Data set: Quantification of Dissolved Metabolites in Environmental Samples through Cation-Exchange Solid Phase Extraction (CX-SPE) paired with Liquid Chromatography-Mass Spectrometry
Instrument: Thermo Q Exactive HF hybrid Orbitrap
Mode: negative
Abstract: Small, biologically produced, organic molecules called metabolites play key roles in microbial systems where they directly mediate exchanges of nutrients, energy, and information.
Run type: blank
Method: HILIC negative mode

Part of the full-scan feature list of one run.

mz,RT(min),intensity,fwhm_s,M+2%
84.044,20.35,7.0e4,39,-
118.004,20.35,4.9e4,25,-
139.937,20.35,4.7e4,25,-
121.003,20.35,4.4e4,33,-
148.070,20.35,4.2e4,56,-
69.016,20.35,4.2e4,13,-
206.163,20.35,4.2e4,41,-
110.037,20.35,3.5e4,11,-
164.065,20.37,8.4e4,66,-
320.896,20.37,3.4e4,11,-
123.038,20.38,7.4e4,33,-
122.071,20.38,7.1e4,65,-
211.063,20.38,4.7e4,31,-
195.088,20.38,4.4e4,26,-
282.111,20.38,4.3e4,6,-
83.032,20.38,4.2e4,21,-
87.027,20.38,3.5e4,11,-
157.011,20.42,7.2e4,29,-
164.057,20.42,6.3e4,24,-
231.100,20.42,4.4e4,16,-
271.095,20.42,4.1e4,24,-
113.023,20.42,3.6e4,28,-
114.935,20.43,7.8e4,20,-
228.070,20.43,6.7e4,92,-
212.018,20.43,6.6e4,41,-
119.043,20.43,4.6e4,49,-
242.176,20.43,4.0e4,36,-
82.960,20.43,3.9e4,22,-
141.000,20.47,1.5e5,35,-
273.111,20.47,3.6e4,26,-
122.987,20.47,3.4e4,15,-
61.008,20.48,3.5e4,13,-
124.059,20.50,4.1e4,44,-
129.091,20.51,8.7e4,73,-
140.965,20.51,8.4e4,126,-
157.011,20.51,5.5e4,10,-
227.009,20.53,5.1e4,9,-
61.037,20.53,3.9e4,9,-
212.236,20.53,3.8e4,4,-
222.078,20.56,3.4e4,28,-
158.016,20.58,4.6e4,56,-
179.093,20.58,4.3e4,24,-
200.957,20.58,4.2e4,6,-
228.051,20.58,3.9e4,10,-
282.111,20.58,3.7e4,4,-
259.095,20.60,5.4e4,39,-
238.109,20.64,3.4e4,8,-
61.017,20.66,1.4e5,4,-
142.040,20.66,1.2e5,98,-
146.054,20.66,1.0e5,109,-
93.028,20.66,5.7e4,135,-
131.061,20.66,4.5e4,61,-
167.046,20.66,4.2e4,95,-
181.052,20.66,3.9e4,44,-
143.045,20.66,3.9e4,11,-
196.072,20.66,3.3e4,17,-
117.020,20.68,1.0e5,8,-
114.935,20.68,8.3e4,18,-
170.072,20.68,3.7e4,34,-
134.071,20.69,1.5e5,182,-
61.018,20.69,7.4e4,10,-
178.081,20.69,4.3e4,10,-
64.006,20.69,3.9e4,16,-
90.034,20.69,3.7e4,8,-
227.007,20.71,4.6e4,11,-
235.084,20.71,3.4e4,16,-
214.109,20.73,3.9e4,19,-
209.068,20.73,3.8e4,20,-
190.081,20.73,3.8e4,19,-
346.872,20.73,3.4e4,8,-
312.902,20.74,4.9e4,40,-
215.094,20.76,6.5e4,81,-
133.013,20.76,3.8e4,35,-
195.067,20.76,3.7e4,20,-
276.901,20.79,3.3e4,30,-
354.879,20.81,4.3e4,245,-
157.011,20.84,7.0e4,36,-
83.032,20.86,4.0e4,25,-
227.004,20.87,4.6e4,6,-
212.015,20.89,4.4e4,6,-
160.070,20.91,5.6e4,19,-
143.082,20.91,3.6e4,23,-
157.086,20.91,3.6e4,16,-
178.934,20.91,3.6e4,12,-
159.011,20.92,4.2e4,35,-
122.987,20.92,4.1e4,16,-
141.020,20.92,3.7e4,6,-
222.915,20.92,3.4e4,5,-
141.000,20.94,1.6e5,39,-
87.019,20.94,9.0e4,138,-
61.027,20.94,8.2e4,21,-
122.024,20.94,5.9e4,45,-
215.068,20.94,4.3e4,126,-
129.030,20.95,1.4e5,263,-
61.017,20.95,1.3e5,7,-
230.105,20.95,1.0e5,62,-
168.077,20.95,8.0e4,22,-
206.068,20.95,6.1e4,33,-
134.864,20.95,5.3e4,43,-
149.082,20.95,5.1e4,20,-
75.993,20.95,4.8e4,132,-
223.083,20.95,4.2e4,33,-
111.038,20.95,3.6e4,14,-
150.030,20.97,2.2e5,103,-
94.004,20.97,1.9e5,60,-
135.030,20.97,1.4e5,76,-
117.020,20.97,1.1e5,18,-
93.020,20.97,5.5e4,36,-
227.008,20.97,4.4e4,10,-
352.895,20.97,4.0e4,18,-
178.081,20.97,3.3e4,33,-
108.039,20.99,1.5e5,36,-
101.060,20.99,1.2e5,169,-
115.014,20.99,8.8e4,58,-
137.054,20.99,7.7e4,42,-
181.073,20.99,6.7e4,42,-
178.073,20.99,6.1e4,92,-
167.046,20.99,4.7e4,36,-
221.068,20.99,4.6e4,66,-
116.934,20.99,4.5e4,172,-
370.864,20.99,4.2e4,24,-
79.956,20.99,4.0e4,11,-
171.102,20.99,3.7e4,8,-
110.071,20.99,3.5e4,57,-
140.046,21.00,2.2e5,103,-
212.133,21.00,6.4e4,17,-
134.985,21.00,5.9e4,6,-
187.098,21.00,5.2e4,80,-
165.066,21.00,4.4e4,28,-
195.088,21.00,4.3e4,17,-
126.066,21.00,4.2e4,94,-
163.070,21.00,3.8e4,33,-
257.080,21.00,3.6e4,13,-
101.035,21.04,9.8e4,103,-
112.998,21.04,7.6e4,55,-
112.014,21.04,5.2e4,63,-
143.070,21.04,4.6e4,48,-
294.904,21.05,1.8e5,287,-
232.084,21.05,8.9e4,36,-
219.089,21.05,8.6e4,39,-
114.935,21.05,8.1e4,18,-
128.034,21.05,8.1e4,116,-
212.016,21.05,6.4e4,11,-
194.952,21.05,5.6e4,68,-
68.024,21.05,5.0e4,16,-
128.046,21.05,4.7e4,87,-
269.116,21.05,4.6e4,89,-
165.030,21.05,4.4e4,18,-
271.095,21.05,4.3e4,35,-
416.842,21.05,3.8e4,7,-
201.042,21.05,3.7e4,8,-
227.094,21.05,3.6e4,8,-
164.046,21.07,2.4e5,118,-
100.039,21.07,2.1e5,162,-
178.062,21.07,1.9e5,104,-
201.078,21.07,1.9e5,123,-
216.089,21.07,1.9e5,115,-
228.089,21.07,1.5e5,54,-
210.079,21.07,1.5e5,159,-
158.046,21.07,1.4e5,42,-
204.089,21.07,1.4e5,91,-
133.059,21.07,1.4e5,115,-
200.057,21.07,1.3e5,83,-
159.030,21.07,1.2e5,116,-
117.020,21.07,1.2e5,7,-
137.046,21.07,1.2e5,79,-
115.029,21.07,1.1e5,61,-
126.030,21.07,1.1e5,41,-
217.073,21.07,1.1e5,4,-
200.094,21.07,1.1e5,123,-
185.046,21.07,1.1e5,18,-
218.068,21.07,9.5e4,56,-
237.090,21.07,9.1e4,15,-
95.060,21.07,8.5e4,30,-
218.105,21.07,8.2e4,12,-
240.089,21.07,7.9e4,7,-
192.077,21.07,7.6e4,87,-
93.045,21.07,7.6e4,57,-
112.051,21.07,7.5e4,35,-
155.045,21.07,7.4e4,73,-
144.020,21.07,6.8e4,30,-
182.047,21.07,6.2e4,88,-
253.085,21.07,6.0e4,31,-
224.094,21.07,5.9e4,46,-
180.041,21.07,5.8e4,70,-
123.067,21.07,4.9e4,69,-
221.104,21.07,4.7e4,7,-
201.089,21.07,4.7e4,89,-
169.061,21.07,4.5e4,13,-
282.111,21.07,4.3e4,15,-
170.072,21.07,4.3e4,41,-
161.035,21.07,4.0e4,6,-
196.072,21.07,3.9e4,18,-
248.079,21.07,3.8e4,9,-
122.043,21.07,3.8e4,17,-
85.040,21.08,1.6e5,153,-
99.055,21.08,1.1e5,104,-
96.019,21.08,6.0e4,10,-
211.063,21.08,5.5e4,26,-
119.035,21.10,6.1e4,39,-
